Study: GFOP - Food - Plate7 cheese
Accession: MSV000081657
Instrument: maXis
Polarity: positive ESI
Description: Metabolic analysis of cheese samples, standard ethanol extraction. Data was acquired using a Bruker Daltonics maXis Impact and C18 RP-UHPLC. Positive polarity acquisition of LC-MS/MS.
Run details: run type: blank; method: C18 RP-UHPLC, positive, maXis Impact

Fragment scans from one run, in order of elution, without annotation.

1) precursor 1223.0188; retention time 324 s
less abundant (8-33%): [1092.6478, 1071.5917, 1033.6178, 968.5220, 968.0226, 707.3840, 682.3919, 639.3505, 638.3474, 584.3266, 455.2693, 340.1627, 300.1961, 244.1288, 227.1030, 226.1194, 201.1239]
abundant (above 33% of base peak): [1032.6119, 699.3909, 698.3880, 583.3247, 342.1809]

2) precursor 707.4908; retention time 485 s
low abundance (below 8%): [291.2400]
abundant (above 33% of base peak): [707.4902]

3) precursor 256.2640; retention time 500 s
low abundance (below 8%): [130.1235]
less abundant (8-33%): [88.0758]
abundant (above 33% of base peak): [256.2651]

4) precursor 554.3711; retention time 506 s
low abundance (below 8%): [552.3726, 551.3590]
abundant (above 33% of base peak): [554.3724]

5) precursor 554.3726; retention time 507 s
low abundance (below 8%): [551.3654]
abundant (above 33% of base peak): [554.3710]

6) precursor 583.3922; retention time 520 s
abundant (above 33% of base peak): [583.3929]

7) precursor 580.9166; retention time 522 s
abundant (above 33% of base peak): [389.2520]

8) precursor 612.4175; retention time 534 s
abundant (above 33% of base peak): [612.9153, 612.4114]

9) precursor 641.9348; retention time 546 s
abundant (above 33% of base peak): [641.9357, 641.4374]

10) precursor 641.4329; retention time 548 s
low abundance (below 8%): [505.3318, 447.2936]
abundant (above 33% of base peak): [641.4345]

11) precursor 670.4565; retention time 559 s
low abundance (below 8%): [447.2989]
abundant (above 33% of base peak): [670.4559]

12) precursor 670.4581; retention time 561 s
low abundance (below 8%): [667.3969, 447.2920, 331.2083]
abundant (above 33% of base peak): [670.4541]

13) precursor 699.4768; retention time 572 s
low abundance (below 8%): [699.5754]
abundant (above 33% of base peak): [699.4767]

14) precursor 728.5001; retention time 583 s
low abundance (below 8%): [728.9280, 727.4543]
abundant (above 33% of base peak): [728.9998, 728.4991]

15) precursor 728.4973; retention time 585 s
low abundance (below 8%): [390.2637, 389.2540, 313.1990, 233.1706]
abundant (above 33% of base peak): [728.4969]

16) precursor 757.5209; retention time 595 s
low abundance (below 8%): [755.4503, 621.4210, 389.2558, 184.0763, 175.1343, 117.0930]
abundant (above 33% of base peak): [757.5187]

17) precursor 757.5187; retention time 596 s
low abundance (below 8%): [755.4515, 563.3777, 505.3415, 389.2497, 184.0756]
abundant (above 33% of base peak): [757.5208]

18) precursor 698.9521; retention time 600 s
less abundant (8-33%): [675.4493]
abundant (above 33% of base peak): [698.9496]

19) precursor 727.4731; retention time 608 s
low abundance (below 8%): [705.4763, 704.9717, 704.4754, 475.2869, 87.0445]
abundant (above 33% of base peak): [727.4708]

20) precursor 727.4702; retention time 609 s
low abundance (below 8%): [704.9705, 704.4770, 87.0455]
abundant (above 33% of base peak): [727.4728]

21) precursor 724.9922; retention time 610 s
abundant (above 33% of base peak): [704.4705, 533.3311]

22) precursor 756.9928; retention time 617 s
low abundance (below 8%): [755.4547, 733.9962, 733.4882, 707.4570, 533.3376, 418.2444, 203.1290]
abundant (above 33% of base peak): [756.9952]

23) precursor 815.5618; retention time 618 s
low abundance (below 8%): [679.4656, 563.3762, 190.9020, 184.0719]
abundant (above 33% of base peak): [815.5607]

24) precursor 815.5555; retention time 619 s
low abundance (below 8%): [679.4467, 563.3604, 505.3447, 447.3011, 389.2522, 337.1112, 313.1980, 186.1260, 184.0739, 157.1228]
abundant (above 33% of base peak): [815.5595]

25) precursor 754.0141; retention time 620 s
abundant (above 33% of base peak): [733.9971, 649.4191, 533.3228, 190.9015]

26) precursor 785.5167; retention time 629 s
low abundance (below 8%): [763.5288, 591.3603, 475.2877, 190.9014]
abundant (above 33% of base peak): [785.5137]

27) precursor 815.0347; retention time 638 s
low abundance (below 8%): [813.4434, 791.5418, 649.4053, 591.3671, 534.3331, 475.2888, 417.2411, 229.1437, 200.1232, 177.1174]
abundant (above 33% of base peak): [815.0354]

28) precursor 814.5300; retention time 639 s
low abundance (below 8%): [791.5328, 765.4999, 708.4581, 707.4516, 649.4088, 591.3677, 533.3315, 475.2944, 190.9032]
abundant (above 33% of base peak): [814.5347]

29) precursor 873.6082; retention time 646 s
low abundance (below 8%): [844.5667, 737.4979, 679.4588, 621.4107, 505.3391, 447.2898, 389.2547, 233.1737, 186.1226, 175.1322, 117.0923]
abundant (above 33% of base peak): [873.6040]

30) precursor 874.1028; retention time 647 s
low abundance (below 8%): [872.5731, 853.6015, 844.0627, 737.4991, 679.4656, 563.3685, 505.3339, 448.2949, 447.2927, 215.1386, 190.9002, 186.1237]
abundant (above 33% of base peak): [874.1022]
